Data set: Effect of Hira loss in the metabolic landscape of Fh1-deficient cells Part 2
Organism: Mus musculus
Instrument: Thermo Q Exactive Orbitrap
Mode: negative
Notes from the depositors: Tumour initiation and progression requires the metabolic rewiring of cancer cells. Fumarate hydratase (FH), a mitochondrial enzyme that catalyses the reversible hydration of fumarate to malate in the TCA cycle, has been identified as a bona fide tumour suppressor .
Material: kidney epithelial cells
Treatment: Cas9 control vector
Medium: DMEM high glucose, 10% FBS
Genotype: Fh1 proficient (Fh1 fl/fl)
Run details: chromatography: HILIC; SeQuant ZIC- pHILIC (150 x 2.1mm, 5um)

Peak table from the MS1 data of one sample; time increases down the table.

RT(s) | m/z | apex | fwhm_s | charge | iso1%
81 | 299.260 | 2.2e5 | 11 | - | -
81 | 349.145 | 2.0e5 | 10 | - | -
81 | 689.428 | 1.9e5 | 9 | - | -
81 | 209.086 | 1.9e5 | 7 | - | -
81 | 315.254 | 1.8e5 | 11 | - | -
81 | 223.028 | 1.7e5 | 23 | - | -
81 | 313.275 | 1.6e5 | 13 | - | -
81 | 238.072 | 1.6e5 | 5 | - | -
81 | 780.570 | 1.5e5 | 19 | - | -
81 | 850.609 | 1.3e5 | 21 | - | -
81 | 298.073 | 1.3e5 | 8 | - | -
81 | 313.239 | 1.2e5 | 10 | - | -
81 | 417.359 | 1.1e5 | 14 | - | -
81 | 700.499 | 1.0e5 | 14 | - | -
82 | 621.306 | 6.9e5 | 14 | 1 | 31
82 | 597.306 | 6.1e5 | 15 | 1 | 31
82 | 599.322 | 5.7e5 | 15 | 1 | 36
82 | 522.284 | 3.8e5 | 14 | - | -
82 | 365.140 | 3.2e5 | 9 | - | -
82 | 427.234 | 2.6e5 | 10 | - | -
82 | 409.224 | 2.6e5 | 13 | - | -
82 | 325.166 | 2.3e5 | 10 | - | -
82 | 524.300 | 2.0e5 | 15 | - | -
82 | 207.088 | 1.5e5 | 9 | - | -
82 | 255.124 | 1.4e5 | 11 | - | -
82 | 225.186 | 1.2e5 | 10 | - | -
82 | 402.135 | 1.2e5 | 11 | - | -
82 | 595.290 | 1.2e5 | 6 | - | -
82 | 295.134 | 1.2e5 | 5 | - | -
82 | 665.384 | 1.1e5 | 6 | - | -
82 | 381.229 | 9.0e4 | 8 | - | -
84 | 343.171 | 7.7e5 | 18 | 1 | 33
84 | 269.140 | 5.9e5 | 9 | - | -
84 | 239.060 | 5.2e5 | 21 | - | -
84 | 480.310 | 3.6e5 | 14 | - | -
84 | 526.295 | 3.2e5 | 14 | 1 | 32
84 | 357.149 | 2.9e5 | 11 | - | -
84 | 209.155 | 2.7e5 | 8 | - | -
84 | 211.134 | 2.6e5 | 14 | - | -
84 | 98.814 | 2.2e5 | 14 | - | -
84 | 213.150 | 2.1e5 | 10 | - | -
84 | 235.134 | 2.1e5 | 13 | - | -
84 | 265.181 | 2.1e5 | 13 | - | -
84 | 571.290 | 1.9e5 | 10 | - | -
84 | 494.253 | 1.7e5 | 10 | - | -
84 | 329.234 | 1.5e5 | 7 | - | -
84 | 207.139 | 1.5e5 | 13 | - | -
84 | 606.341 | 1.4e5 | 11 | - | -
84 | 467.278 | 1.3e5 | 11 | - | -
84 | 281.176 | 1.2e5 | 9 | - | -
84 | 262.145 | 1.1e5 | 16 | - | -
84 | 374.140 | 1.1e5 | 11 | - | -
84 | 197.155 | 1.0e5 | 7 | - | -
84 | 628.327 | 9.5e4 | 9 | - | -
84 | 283.156 | 7.5e4 | 14 | - | -
85 | 584.358 | 7.8e5 | 15 | 1 | 40
85 | 524.279 | 5.7e5 | 14 | 1 | 34
85 | 411.240 | 5.5e5 | 14 | 1 | 27
85 | 135.067 | 5.1e5 | 14 | - | -
85 | 395.210 | 2.9e5 | 13 | - | -
85 | 619.289 | 2.6e5 | 14 | - | -
85 | 223.134 | 2.4e5 | 16 | - | -
85 | 396.238 | 2.4e5 | 6 | - | -
85 | 395.165 | 1.6e5 | 9 | - | -
85 | 435.252 | 1.5e5 | 13 | - | -
85 | 300.088 | 1.5e5 | 11 | - | -
85 | 295.155 | 1.2e5 | 10 | - | -
85 | 233.191 | 9.4e4 | 9 | - | -
85 | 307.213 | 9.2e4 | 5 | - | -
86 | 500.279 | 8.7e5 | 13 | 1 | 28
86 | 429.080 | 4.7e5 | 14 | 1 | 28
86 | 478.295 | 4.6e5 | 13 | 1 | 20
86 | 241.145 | 3.3e5 | 21 | - | -
86 | 767.541 | 2.7e5 | 9 | - | -
86 | 502.295 | 2.0e5 | 14 | - | -
86 | 373.144 | 2.0e5 | 16 | - | -
86 | 322.166 | 2.0e5 | 14 | - | -
86 | 569.274 | 1.9e5 | 9 | - | -
86 | 329.162 | 1.8e5 | 10 | - | -
86 | 409.237 | 1.8e5 | 13 | - | -
86 | 498.290 | 1.7e5 | 8 | - | -
86 | 568.363 | 1.2e5 | 10 | - | -
86 | 351.218 | 1.1e5 | 5 | - | -
86 | 540.332 | 1.1e5 | 11 | - | -
86 | 235.122 | 9.1e4 | 8 | - | -
87 | 464.315 | 2.3e5 | 15 | - | -
87 | 450.263 | 1.9e5 | 9 | - | -
87 | 462.300 | 1.8e5 | 11 | - | -
87 | 604.327 | 1.5e5 | 14 | - | -
87 | 498.263 | 1.4e5 | 9 | - | -
87 | 481.314 | 1.1e5 | 9 | - | -
87 | 580.326 | 1.1e5 | 8 | - | -
87 | 359.166 | 1.1e5 | 16 | - | -
87 | 407.221 | 8.6e4 | 8 | - | -
89 | 249.171 | 4.7e5 | 15 | - | -
89 | 436.284 | 4.2e5 | 14 | 1 | 20
89 | 542.347 | 2.3e5 | 11 | - | -
89 | 528.294 | 2.3e5 | 8 | - | -
89 | 438.300 | 1.9e5 | 9 | - | -
89 | 375.159 | 1.7e5 | 10 | - | -
89 | 166.041 | 1.7e5 | 10 | - | -
89 | 253.087 | 1.5e5 | 6 | - | -
89 | 477.169 | 1.4e5 | 14 | - | -
89 | 474.235 | 1.1e5 | 9 | - | -
90 | 554.311 | 6.3e5 | 11 | 1 | 32
90 | 381.204 | 3.0e5 | 13 | - | -
90 | 217.087 | 2.6e5 | 8 | - | -
90 | 251.129 | 2.5e5 | 11 | - | -
90 | 242.177 | 2.4e5 | 5 | - | -
90 | 167.108 | 2.4e5 | 6 | - | -
90 | 452.279 | 2.1e5 | 11 | - | -
90 | 317.179 | 2.1e5 | 6 | - | -
90 | 355.177 | 2.0e5 | 10 | - | -
90 | 167.038 | 1.7e5 | 6 | - | -
90 | 307.167 | 1.5e5 | 31 | - | -
90 | 475.171 | 1.5e5 | 14 | - | -
90 | 402.177 | 1.4e5 | 13 | - | -
90 | 201.023 | 1.4e5 | 10 | - | -
90 | 448.307 | 1.3e5 | 5 | - | -
90 | 223.098 | 1.3e5 | 7 | - | -
90 | 369.193 | 1.2e5 | 8 | - | -
91 | 285.126 | 7.2e5 | 5 | - | -
91 | 238.109 | 5.8e5 | 14 | - | -
91 | 211.098 | 3.8e5 | 6 | - | -
91 | 633.377 | 2.7e5 | 13 | - | -
91 | 353.161 | 2.6e5 | 8 | - | -
91 | 185.118 | 1.7e5 | 9 | - | -
91 | 351.034 | 1.7e5 | 6 | - | -
91 | 198.077 | 1.4e5 | 5 | - | -
91 | 159.103 | 1.4e5 | 7 | - | -
91 | 240.144 | 1.4e5 | 19 | - | -
91 | 225.114 | 1.3e5 | 7 | - | -
91 | 193.087 | 1.2e5 | 9 | - | -
91 | 219.102 | 8.2e4 | 20 | - | -
91 | 253.109 | 8.0e4 | 9 | - | -
92 | 213.078 | 5.6e5 | 7 | - | -
92 | 188.075 | 5.4e5 | 4 | - | -
92 | 301.121 | 2.9e5 | 5 | - | -
92 | 227.093 | 2.8e5 | 7 | - | -
92 | 378.242 | 2.5e5 | 4 | - | -
92 | 254.698 | 2.3e5 | 8 | - | -
92 | 183.101 | 2.2e5 | 10 | - | -
92 | 239.093 | 1.7e5 | 16 | - | -
92 | 182.010 | 1.7e5 | 9 | - | -
92 | 386.183 | 1.7e5 | 15 | - | -
92 | 227.129 | 1.6e5 | 15 | - | -
92 | 241.108 | 1.6e5 | 11 | - | -
92 | 231.087 | 1.5e5 | 6 | - | -
92 | 191.129 | 1.5e5 | 13 | - | -
92 | 153.092 | 1.4e5 | 9 | - | -
92 | 243.124 | 1.3e5 | 6 | - | -
92 | 257.140 | 1.2e5 | 15 | - | -
92 | 209.082 | 1.2e5 | 10 | - | -
92 | 225.077 | 1.2e5 | 5 | - | -
92 | 213.113 | 1.2e5 | 5 | - | -
92 | 199.116 | 1.1e5 | 10 | - | -
92 | 211.061 | 9.4e4 | 10 | - | -
92 | 269.103 | 9.1e4 | 9 | - | -
94 | 160.044 | 8.0e5 | 5 | - | -
94 | 172.098 | 4.3e5 | 5 | - | -
94 | 192.067 | 2.5e5 | 5 | - | -
94 | 226.108 | 2.5e5 | 8 | - | -
94 | 215.093 | 2.4e5 | 25 | - | -
94 | 131.071 | 2.4e5 | 6 | - | -
94 | 231.135 | 2.3e5 | 5 | - | -
94 | 170.083 | 2.3e5 | 8 | - | -
94 | 254.117 | 2.0e5 | 5 | - | -
94 | 105.038 | 2.0e5 | 9 | - | -
94 | 199.098 | 2.0e5 | 19 | - | -
94 | 187.097 | 1.9e5 | 10 | - | -
94 | 199.061 | 1.9e5 | 5 | - | -
94 | 203.092 | 1.7e5 | 4 | - | -
94 | 223.109 | 1.7e5 | 11 | - | -
94 | 197.082 | 1.6e5 | 8 | - | -
94 | 229.108 | 1.5e5 | 6 | - | -
94 | 224.093 | 1.5e5 | 10 | - | -
94 | 125.061 | 1.5e5 | 6 | - | -
94 | 227.140 | 1.3e5 | 4 | - | -
94 | 201.113 | 1.3e5 | 10 | - | -
94 | 271.119 | 1.3e5 | 8 | - | -
94 | 173.118 | 1.3e5 | 11 | - | -
94 | 158.082 | 1.2e5 | 30 | - | -
94 | 245.103 | 1.2e5 | 11 | - | -
94 | 227.990 | 1.1e5 | 11 | - | -
94 | 196.098 | 1.1e5 | 11 | - | -
95 | 184.080 | 8.3e5 | 5 | - | -
95 | 156.067 | 4.4e5 | 8 | - | -
95 | 153.072 | 3.7e5 | 8 | - | -
95 | 201.077 | 3.2e5 | 21 | - | -
95 | 366.166 | 3.1e5 | 5 | - | -
95 | 157.051 | 3.0e5 | 31 | - | -
95 | 311.114 | 2.3e5 | 9 | - | -
95 | 138.086 | 2.2e5 | 6 | - | -
95 | 523.271 | 1.9e5 | 5 | - | -
95 | 187.061 | 1.9e5 | 24 | - | -
95 | 111.009 | 1.8e5 | 14 | - | -
95 | 240.104 | 1.6e5 | 4 | - | -
95 | 185.046 | 1.0e5 | 23 | - | -
95 | 217.108 | 7.9e4 | 5 | - | -
96 | 140.072 | 8.9e5 | 8 | 1 | 11
96 | 96.970 | 7.9e5 | 8 | - | -
96 | 84.009 | 5.5e5 | 28 | - | -
96 | 310.130 | 4.7e5 | 10 | - | -
96 | 205.064 | 3.7e5 | 9 | - | -
96 | 306.077 | 3.5e5 | 25 | - | -
96 | 244.119 | 3.2e5 | 16 | 1 | 9
96 | 201.088 | 2.5e5 | 10 | - | -
96 | 217.119 | 2.2e5 | 6 | - | -
96 | 189.077 | 1.9e5 | 21 | - | -
96 | 173.046 | 1.9e5 | 18 | - | -
96 | 142.051 | 1.8e5 | 18 | - | -
96 | 281.059 | 1.6e5 | 6 | - | -
96 | 283.008 | 1.2e5 | 5 | - | -
96 | 240.124 | 1.1e5 | 10 | - | -
96 | 111.045 | 1.1e5 | 31 | - | -
96 | 116.072 | 1.0e5 | 38 | - | -
96 | 187.109 | 8.6e4 | 11 | - | -
97 | 176.039 | 5.5e5 | 9 | - | -
97 | 394.171 | 4.0e5 | 10 | - | -
97 | 147.030 | 3.1e5 | 28 | - | -
97 | 243.087 | 2.0e5 | 23 | - | -
97 | 372.126 | 1.2e5 | 10 | - | -
97 | 267.065 | 1.0e5 | 10 | - | -
99 | 134.047 | 4.6e5 | 6 | - | -
99 | 165.019 | 4.2e5 | 40 | - | -
99 | 187.007 | 3.6e5 | 15 | - | -
99 | 183.059 | 1.6e5 | 10 | - | -
99 | 117.056 | 1.6e5 | 39 | - | -
99 | 329.125 | 1.4e5 | 19 | - | -
99 | 174.023 | 1.1e5 | 9 | - | -
99 | 237.092 | 9.7e4 | 24 | - | -
100 | 281.099 | 8.3e5 | 9 | - | -
100 | 184.061 | 4.4e5 | 24 | - | -
100 | 146.082 | 1.5e5 | 10 | - | -
100 | 456.236 | 1.4e5 | 10 | - | -
100 | 94.993 | 1.2e5 | 19 | - | -
100 | 90.971 | 9.7e4 | 24 | - | -
100 | 254.080 | 9.0e4 | 11 | - | -
100 | 268.060 | 8.9e4 | 8 | - | -
100 | 144.013 | 8.3e4 | 6 | - | -
100 | 353.188 | 8.2e4 | 14 | - | -
100 | 95.025 | 7.6e4 | 20 | - | -
100 | 300.028 | 7.4e4 | 11 | - | -
101 | 242.103 | 1.5e5 | 23 | - | -
101 | 240.086 | 1.0e5 | 10 | - | -
101 | 614.355 | 9.8e4 | 9 | - | -
101 | 480.172 | 9.7e4 | 10 | - | -
101 | 401.187 | 7.2e4 | 6 | - | -
102 | 138.020 | 8.0e5 | 60 | - | -
102 | 96.970 | 7.8e5 | 18 | - | -
102 | 218.095 | 1.1e5 | 5 | - | -
102 | 298.030 | 8.9e4 | 13 | - | -
102 | 808.120 | 8.8e4 | 10 | - | -
104 | 194.049 | 7.1e5 | 10 | 1 | 9
104 | 105.960 | 2.1e5 | 8 | - | -
104 | 413.160 | 1.6e5 | 8 | - | -
104 | 139.007 | 8.3e4 | 23 | - | -
105 | 89.025 | 6.1e5 | 113 | - | -
105 | 308.058 | 2.1e5 | 23 | - | -
106 | 93.019 | 1.5e5 | 65 | - | -
106 | 101.063 | 1.1e5 | 13 | - | -
106 | 196.073 | 7.2e4 | 8 | - | -
107 | 144.067 | 1.2e5 | 23 | - | -
107 | 119.035 | 1.2e5 | 30 | - | -
107 | 170.028 | 8.0e4 | 18 | - | -
109 | 216.088 | 1.2e5 | 14 | - | -
109 | 143.035 | 1.1e5 | 41 | - | -
110 | 102.056 | 4.6e5 | 35 | - | -
110 | 164.035 | 2.1e5 | 35 | - | -
110 | 377.143 | 2.0e5 | 38 | - | -
111 | 190.072 | 8.8e5 | 10 | 1 | 7
111 | 170.997 | 6.8e5 | 40 | - | -
111 | 130.051 | 4.0e5 | 11 | - | -
111 | 118.051 | 2.8e5 | 19 | - | -
111 | 146.046 | 1.7e5 | 11 | - | -
111 | 286.013 | 1.1e5 | 13 | - | -
111 | 174.077 | 9.8e4 | 19 | - | -
112 | 84.009 | 5.3e5 | 39 | - | -
112 | 154.037 | 1.2e5 | 43 | - | -
112 | 215.047 | 9.1e4 | 28 | - | -
114 | 259.130 | 2.0e5 | 18 | - | -
114 | 250.037 | 1.9e5 | 33 | - | -
114 | 355.098 | 1.3e5 | 30 | - | -
115 | 206.047 | 3.1e5 | 38 | - | -
115 | 103.015 | 1.1e5 | 53 | - | -
115 | 74.025 | 9.9e4 | 48 | - | -
115 | 140.919 | 7.2e4 | 19 | - | -
116 | 76.012 | 7.9e5 | 5 | - | -
116 | 160.062 | 4.8e5 | 25 | - | -
116 | 118.051 | 3.2e5 | 18 | - | -
116 | 272.019 | 1.2e5 | 31 | - | -
116 | 80.917 | 1.0e5 | 38 | - | -
117 | 154.064 | 8.9e4 | 12 | - | -
119 | 142.917 | 8.3e4 | 24 | - | -
120 | 75.002 | 1.8e5 | 6 | - | -
120 | 75.001 | 1.3e5 | 7 | - | -
120 | 339.182 | 7.9e4 | 7 | - | -
120 | 112.999 | 7.7e4 | 39 | - | -
121 | 138.020 | 8.4e5 | 10 | - | -
121 | 217.083 | 1.4e5 | 26 | - | -
122 | 77.013 | 5.4e5 | 10 | - | -
122 | 219.167 | 1.3e5 | 75 | - | -
125 | 134.061 | 3.6e5 | 438 | - | -
125 | 312.012 | 1.2e5 | 24 | - | -
126 | 172.992 | 7.8e4 | 20 | - | -
127 | 115.004 | 1.1e5 | 8 | - | -
127 | 172.958 | 8.6e4 | 9 | - | -
130 | 103.999 | 5.1e5 | 54 | - | -
130 | 141.924 | 9.0e4 | 41 | - | -
131 | 766.527 | 8.6e4 | 21 | - | -
131 | 88.049 | 8.4e4 | 48 | - | -
132 | 75.011 | 6.1e5 | 18 | - | -
132 | 219.186 | 1.3e5 | 67 | - | -
132 | 105.038 | 8.4e4 | 13 | - | -
132 | 149.044 | 8.0e4 | 53 | - | -
134 | 75.012 | 3.6e5 | 13 | - | -
134 | 75.027 | 1.9e5 | 8 | - | -
134 | 108.996 | 1.1e5 | 28 | - | -
134 | 74.997 | 7.8e4 | 6 | - | -
135 | 75.007 | 5.6e5 | 16 | - | -
135 | 75.002 | 4.4e5 | 8 | - | -
135 | 244.171 | 1.3e5 | 36 | - | -
135 | 166.040 | 7.5e4 | 11 | - | -
136 | 75.016 | 3.8e5 | 9 | - | -
136 | 74.990 | 1.5e5 | 6 | - | -
136 | 128.997 | 9.2e4 | 28 | - | -
136 | 429.184 | 8.6e4 | 13 | - | -
136 | 167.071 | 7.3e4 | 13 | - | -
139 | 98.949 | 1.5e5 | 8 | - | -
141 | 444.199 | 1.0e5 | 13 | - | -
143 | 109.030 | 7.8e4 | 39 | - | -
143 | 132.924 | 7.2e4 | 31 | - | -
144 | 138.020 | 9.1e5 | 18 | - | -
144 | 129.056 | 8.0e5 | 26 | - | -
144 | 281.249 | 5.7e5 | 23 | 1 | 22
144 | 188.986 | 3.6e5 | 9 | - | -
144 | 75.026 | 1.6e5 | 24 | - | -
144 | 149.097 | 1.4e5 | 96 | - | -
144 | 153.092 | 9.3e4 | 16 | - | -
144 | 100.004 | 8.0e4 | 9 | - | -
144 | 264.161 | 7.8e4 | 30 | - | -
145 | 73.030 | 6.7e5 | 39 | - | -
145 | 177.092 | 1.3e5 | 113 | - | -
145 | 169.066 | 1.0e5 | 35 | - | -
145 | 108.022 | 7.7e4 | 28 | - | -
146 | 241.145 | 3.4e5 | 37 | - | -
146 | 75.016 | 1.7e5 | 5 | - | -
146 | 330.171 | 1.1e5 | 25 | - | -
146 | 382.207 | 1.0e5 | 14 | - | -
146 | 277.181 | 7.8e4 | 6 | - | -
148 | 277.145 | 1.0e5 | 24 | - | -
148 | 279.233 | 9.2e4 | 21 | - | -
148 | 101.064 | 7.8e4 | 15 | - | -
149 | 303.145 | 1.1e5 | 31 | - | -
149 | 175.061 | 7.3e4 | 15 | - | -
150 | 723.519 | 9.7e4 | 16 | - | -
151 | 748.530 | 2.7e5 | 18 | 1 | 36
151 | 844.573 | 2.5e5 | 22 | 1 | 51
151 | 746.515 | 1.8e5 | 24 | - | -
151 | 766.537 | 1.8e5 | 11 | 1 | 40
151 | 870.589 | 1.7e5 | 11 | 1 | 55
151 | 750.546 | 1.6e5 | 20 | 1 | 56
151 | 342.135 | 1.3e5 | 18 | - | -
151 | 765.511 | 1.2e5 | 14 | - | -
151 | 742.540 | 1.1e5 | 11 | 1 | 52
151 | 776.547 | 9.6e4 | 10 | - | -
151 | 772.530 | 7.8e4 | 11 | 1 | 61
151 | 325.185 | 7.4e4 | 9 | - | -
153 | 285.135 | 6.8e5 | 37 | 1 | 17
153 | 763.562 | 6.5e5 | 14 | 1 | 40
153 | 847.592 | 4.4e5 | 16 | 1 | 70
153 | 790.525 | 3.8e5 | 24 | - | -
153 | 100.986 | 2.9e5 | 15 | - | -
153 | 778.562 | 2.1e5 | 19 | 1 | 51
153 | 842.557 | 2.1e5 | 13 | 1 | 43
153 | 885.552 | 2.1e5 | 25 | 1 | 54
153 | 788.548 | 2.0e5 | 19 | 1 | 40
153 | 804.578 | 1.9e5 | 11 | 1 | 47
153 | 822.580 | 1.9e5 | 19 | - | -
153 | 816.541 | 1.7e5 | 19 | 1 | 43
153 | 868.573 | 1.6e5 | 13 | 1 | 51
153 | 724.530 | 1.2e5 | 20 | - | -
153 | 828.577 | 9.6e4 | 13 | 1 | 60
153 | 861.551 | 8.4e4 | 11 | - | -
153 | 854.592 | 8.2e4 | 14 | 1 | 54
153 | 275.093 | 7.8e4 | 14 | - | -
154 | 381.204 | 4.3e5 | 20 | - | -
154 | 806.593 | 2.5e5 | 18 | 1 | 49
154 | 307.167 | 2.0e5 | 30 | - | -
154 | 294.180 | 2.0e5 | 35 | - | -
154 | 116.929 | 2.0e5 | 15 | - | -
154 | 219.164 | 1.4e5 | 361 | - | -
154 | 830.594 | 9.7e4 | 11 | - | -
154 | 305.176 | 8.9e4 | 10 | - | -
154 | 211.061 | 8.9e4 | 37 | - | -
154 | 207.012 | 8.4e4 | 10 | - | -
154 | 221.155 | 8.3e4 | 18 | - | -
154 | 80.012 | 8.3e4 | 29 | - | -
154 | 714.509 | 8.0e4 | 11 | - | -
154 | 752.560 | 7.6e4 | 13 | - | -
